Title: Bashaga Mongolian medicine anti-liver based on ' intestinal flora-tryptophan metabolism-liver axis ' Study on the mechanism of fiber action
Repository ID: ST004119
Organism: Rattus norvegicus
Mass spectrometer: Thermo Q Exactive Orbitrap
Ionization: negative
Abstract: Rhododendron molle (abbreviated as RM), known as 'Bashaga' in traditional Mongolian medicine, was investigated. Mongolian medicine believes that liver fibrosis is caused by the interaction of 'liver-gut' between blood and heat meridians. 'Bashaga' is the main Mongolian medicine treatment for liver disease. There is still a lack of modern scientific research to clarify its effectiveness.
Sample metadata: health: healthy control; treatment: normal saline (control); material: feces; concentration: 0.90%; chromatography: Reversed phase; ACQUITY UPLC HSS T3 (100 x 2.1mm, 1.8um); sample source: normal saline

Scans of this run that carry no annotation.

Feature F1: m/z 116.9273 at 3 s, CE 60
Product m/z:
99.924 100.925 116.927
Abund:
10000 1075 1761

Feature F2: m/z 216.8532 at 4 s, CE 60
Product m/z:
61.987 99.924 100.925 116.927 124.890
Abund:
10000 6216 391 1265 9946

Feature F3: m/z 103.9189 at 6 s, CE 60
Product m/z:
51.516 52.568 62.032 64.872 68.617 72.553 87.924 92.344 103.919
Abund:
440 510 425 470 518 474 6562 675 10000

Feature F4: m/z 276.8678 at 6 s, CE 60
Product m/z:
63.744 65.458 67.958 74.974 87.466 92.341 104.466 163.685 188.433 241.299
Abund:
5981 6001 6489 6348 7148 10000 6738 7036 6968 7520

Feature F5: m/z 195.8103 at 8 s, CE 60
Product m/z:
61.987 96.959 103.919 104.919 152.894 160.841
Abund:
2205 150 10000 175 158 235

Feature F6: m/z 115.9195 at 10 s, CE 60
Product m/z:
97.930 99.924 115.919
Abund:
201 10000 134

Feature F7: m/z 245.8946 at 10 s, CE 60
Product m/z:
61.987 90.882 99.925 115.113 142.061 190.827
Abund:
10000 206 408 200 252 199

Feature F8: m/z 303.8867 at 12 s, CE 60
Product m/z:
51.476 56.934 68.087 86.290 92.341 93.662 95.530 112.969 184.281 292.672
Abund:
6753 6543 8599 7876 10000 7344 7900 7734 9185 9790

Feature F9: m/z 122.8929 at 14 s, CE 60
Product m/z:
56.144 62.632 67.303 70.484 74.838 87.924 90.611 92.345
Abund:
1990 2014 2004 2136 1978 10000 2367 2778

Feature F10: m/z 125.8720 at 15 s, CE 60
Product m/z:
82.533 92.343
Abund:
5527 10000

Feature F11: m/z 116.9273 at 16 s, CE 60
Product m/z:
99.924 100.925 116.927
Abund:
10000 926 1716

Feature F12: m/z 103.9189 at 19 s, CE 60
Product m/z:
87.924 93.875 96.971 103.919
Abund:
7915 433 505 10000

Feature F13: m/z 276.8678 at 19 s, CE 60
Product m/z:
51.176 71.725 83.101 92.344 94.326 116.589 144.542 177.962
Abund:
6318 6978 7754 9546 8081 8066 8179 10000

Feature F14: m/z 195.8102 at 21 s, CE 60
Product m/z:
61.987 103.919 104.919
Abund:
1879 10000 144

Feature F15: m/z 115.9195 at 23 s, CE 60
Product m/z:
97.930 99.924 115.919
Abund:
108 10000 139

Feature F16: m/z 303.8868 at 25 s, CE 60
Product m/z:
53.118 65.570 92.344 133.753 133.853 138.946
Abund:
4971 6030 10000 6294 5527 5962

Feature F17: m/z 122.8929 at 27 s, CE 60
Product m/z:
54.348 55.600 60.828 63.207 87.924 92.343 112.220
Abund:
1887 1599 1698 1709 10000 2961 1761

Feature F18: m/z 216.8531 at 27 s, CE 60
Product m/z:
61.987 99.924 101.960 123.894 124.890
Abund:
7451 2820 224 247 10000

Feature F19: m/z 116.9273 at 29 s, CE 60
Product m/z:
99.924 100.924 116.927
Abund:
10000 778 1450

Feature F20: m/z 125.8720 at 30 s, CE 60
Product m/z:
53.579 92.343 102.675 120.482 123.357
Abund:
7129 9624 9761 10000 9878

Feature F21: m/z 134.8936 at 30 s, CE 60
Product m/z:
51.282 53.281 53.451 67.224 73.569 97.749 106.007 126.744
Abund:
7945 8854 7875 8318 8211 10000 9916 9292

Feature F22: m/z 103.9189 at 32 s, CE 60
Product m/z:
81.001 87.924 92.009 103.919
Abund:
367 6562 374 10000

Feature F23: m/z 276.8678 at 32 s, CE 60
Product m/z:
50.230 53.497 57.747 59.315 63.547 79.286 79.977 91.475 91.765 144.246 173.636 189.516 261.920 271.198
Abund:
6001 5957 6372 6152 6045 7598 6211 6870 6714 6934 6592 8447 10000 7710

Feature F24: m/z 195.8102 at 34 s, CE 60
Product m/z:
61.987 103.919
Abund:
2043 10000

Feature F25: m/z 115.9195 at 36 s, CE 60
Product m/z:
97.930 99.924 115.919
Abund:
175 10000 148

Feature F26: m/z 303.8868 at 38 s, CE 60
Product m/z:
55.775 56.489 69.923 92.342 100.276 118.812 197.313 202.654 237.429 256.685
Abund:
3970 4377 5552 10000 4614 5864 4927 5376 5469 5967

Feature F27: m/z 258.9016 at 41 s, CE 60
Product m/z:
54.043 61.987 112.115 142.048 217.877
Abund:
5986 10000 6196 6675 7520

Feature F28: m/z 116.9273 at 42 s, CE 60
Product m/z:
99.924 100.924 116.927
Abund:
10000 858 1853

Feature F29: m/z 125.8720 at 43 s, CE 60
Product m/z:
57.407 65.312 67.201 73.890 82.253
Abund:
10000 8047 8638 7432 9072

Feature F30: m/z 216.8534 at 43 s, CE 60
Product m/z:
61.987 99.924 122.893 124.890
Abund:
7300 1616 257 10000

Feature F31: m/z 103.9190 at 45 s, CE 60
Product m/z:
87.924 89.260 90.509 92.343 103.919
Abund:
6406 422 400 588 10000

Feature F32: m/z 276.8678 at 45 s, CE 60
Product m/z:
63.623 92.342 100.075 104.112 125.217 191.682 206.806
Abund:
7490 10000 8008 7725 9038 8628 9194

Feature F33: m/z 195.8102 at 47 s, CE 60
Product m/z:
61.987 87.924 103.919 104.919
Abund:
1909 104 10000 114

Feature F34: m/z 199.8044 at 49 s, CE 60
Product m/z:
61.987 62.311 68.306 69.844 93.251 110.161 114.950 127.352 168.063
Abund:
8804 1782 1968 1582 1880 2202 10000 2274 1843

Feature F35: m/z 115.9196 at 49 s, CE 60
Product m/z:
97.930 99.924 115.919
Abund:
130 10000 120

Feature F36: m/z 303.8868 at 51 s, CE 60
Product m/z:
97.072 147.811 220.254 249.834
Abund:
9399 10000 9922 9717

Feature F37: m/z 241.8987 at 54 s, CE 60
Product m/z:
61.987 103.919 104.919
Abund:
1903 10000 131

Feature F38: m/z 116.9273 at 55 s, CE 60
Product m/z:
99.924 100.925 116.927
Abund:
10000 939 1442

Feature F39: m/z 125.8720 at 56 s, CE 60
Product m/z:
57.458 57.767 66.486 66.944 113.832
Abund:
7905 7808 8730 10000 9790

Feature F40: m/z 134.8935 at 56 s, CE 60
Product m/z:
50.950 64.280 69.533 70.154 87.855 107.311
Abund:
7364 9187 9885 9666 9988 10000

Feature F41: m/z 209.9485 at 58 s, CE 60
Product m/z:
61.987
Abund:
10000

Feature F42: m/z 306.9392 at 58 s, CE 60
Product m/z:
61.987 87.924 102.988 104.985 164.964
Abund:
10000 142 169 311 164

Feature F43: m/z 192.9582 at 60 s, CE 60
Product m/z:
61.987
Abund:
10000

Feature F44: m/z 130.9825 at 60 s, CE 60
Product m/z:
50.038 58.997 61.987 74.992 75.993 102.987 103.988 109.034
Abund:
154 408 4543 10000 1221 1464 193 202

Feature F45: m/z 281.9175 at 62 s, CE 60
Product m/z:
61.987 91.117 142.151 250.096
Abund:
10000 464 510 515

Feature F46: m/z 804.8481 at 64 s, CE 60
Product m/z:
73.087 102.987 118.965 129.826 130.983 146.961 162.886 308.811 335.026 651.444
Abund:
1511 10000 1964 1671 3772 2233 1824 1624 1625 1841

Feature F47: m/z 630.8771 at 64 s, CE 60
Product m/z:
102.987 104.860 130.982 139.854 341.019 401.124 452.090 486.002
Abund:
10000 1533 2866 1420 1606 1737 2131 1842

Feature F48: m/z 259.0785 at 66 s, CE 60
Product m/z:
61.987 74.992 83.993 102.987 119.147 129.998 177.001
Abund:
10000 5200 5112 8740 4321 9648 5249

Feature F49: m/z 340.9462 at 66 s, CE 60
Product m/z:
61.987 69.019 102.987 124.001 130.982 269.818 333.977
Abund:
707 535 10000 599 1241 586 603

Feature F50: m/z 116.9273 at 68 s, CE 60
Product m/z:
92.342 99.924 100.925 116.927
Abund:
115 10000 1004 1227

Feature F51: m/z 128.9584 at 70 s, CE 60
Product m/z:
61.987 68.047 92.343 92.457 125.894
Abund:
10000 328 663 319 303

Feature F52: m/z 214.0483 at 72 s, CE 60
Product m/z:
61.987 69.761 78.958 104.570 144.008
Abund:
555 112 10000 123 548

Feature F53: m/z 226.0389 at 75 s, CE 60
Product m/z:
61.987 79.956 80.964 102.987 134.875 157.067 163.921 224.286
Abund:
121 1097 10000 200 108 107 133 125

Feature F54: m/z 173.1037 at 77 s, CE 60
Product m/z:
86.043 128.877 131.081 154.946
Abund:
3252 4778 10000 9492

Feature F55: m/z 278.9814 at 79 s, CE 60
Product m/z:
51.016 64.066 109.999 120.969
Abund:
6260 7925 9521 10000

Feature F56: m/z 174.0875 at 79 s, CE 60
Product m/z:
53.008 57.033 66.032 83.060 131.081 140.936 163.900
Abund:
270 390 318 579 10000 323 367

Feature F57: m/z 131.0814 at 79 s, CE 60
Product m/z:
54.984 71.012 88.039 110.023 116.051
Abund:
2332 4888 10000 2710 2729

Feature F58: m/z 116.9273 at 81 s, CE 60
Product m/z:
92.341 99.924 100.925 116.927
Abund:
263 10000 968 1477

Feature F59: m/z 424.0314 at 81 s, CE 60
Product m/z:
50.595 72.283 79.432 90.900 164.598 220.799
Abund:
8477 7222 8613 9580 10000 9014

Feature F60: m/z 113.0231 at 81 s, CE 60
Product m/z:
55.017 59.364 85.616 91.600 97.887
Abund:
10000 4700 5527 4634 5146

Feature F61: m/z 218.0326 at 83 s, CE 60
Product m/z:
51.290 53.739 61.542 64.332 74.127 79.956 82.028 83.485 90.655 92.344 134.919 161.549 176.656
Abund:
6538 7188 6758 6929 7612 7856 9800 7168 7222 10000 7720 7100 7920

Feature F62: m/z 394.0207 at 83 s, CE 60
Product m/z:
274.162 274.973 321.305 385.047
Abund:
7998 9214 10000 8149

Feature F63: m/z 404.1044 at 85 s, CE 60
Product m/z:
61.987
Abund:
10000

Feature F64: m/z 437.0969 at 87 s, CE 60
Product m/z:
53.025 79.956 94.979 165.888 172.801 172.817 184.037 367.158
Abund:
176 6743 10000 211 226 194 213 224

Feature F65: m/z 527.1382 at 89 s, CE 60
Product m/z:
78.958 110.984
Abund:
10000 1437

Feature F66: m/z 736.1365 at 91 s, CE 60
Product m/z:
61.074 71.012 87.924 103.919 114.947 123.945 266.735 342.857 505.654 607.514
Abund:
823 1923 10000 5034 1605 1055 1015 1000 1271 1144

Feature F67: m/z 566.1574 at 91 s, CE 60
Product m/z:
61.987 92.340 92.346
Abund:
10000 255 139

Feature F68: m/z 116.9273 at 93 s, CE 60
Product m/z:
92.343 99.924 100.925 116.927
Abund:
248 10000 911 1508

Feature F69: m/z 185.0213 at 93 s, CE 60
Product m/z:
61.987 78.958 110.984 115.136
Abund:
184 10000 427 133

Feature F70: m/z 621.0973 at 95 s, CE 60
Product m/z:
53.037 57.939 99.924 116.927 117.927 129.836 132.935 449.486 592.410
Abund:
683 681 7554 10000 1002 797 1003 942 887

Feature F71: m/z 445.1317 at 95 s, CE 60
Product m/z:
56.546 60.679 61.987 62.160 68.572 92.341 95.290 102.273 112.478 130.061 145.604 159.620 254.644
Abund:
204 225 10000 222 253 255 293 273 226 240 238 269 271

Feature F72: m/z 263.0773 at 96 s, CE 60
Product m/z:
59.012 87.924 103.919 140.019 239.047
Abund:
10000 3584 4241 2708 2825

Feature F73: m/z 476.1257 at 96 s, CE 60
Product m/z:
61.987 87.115 100.916 105.950 140.991 301.878 409.475
Abund:
10000 448 459 461 523 441 537

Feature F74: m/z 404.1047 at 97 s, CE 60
Product m/z:
61.987
Abund:
10000
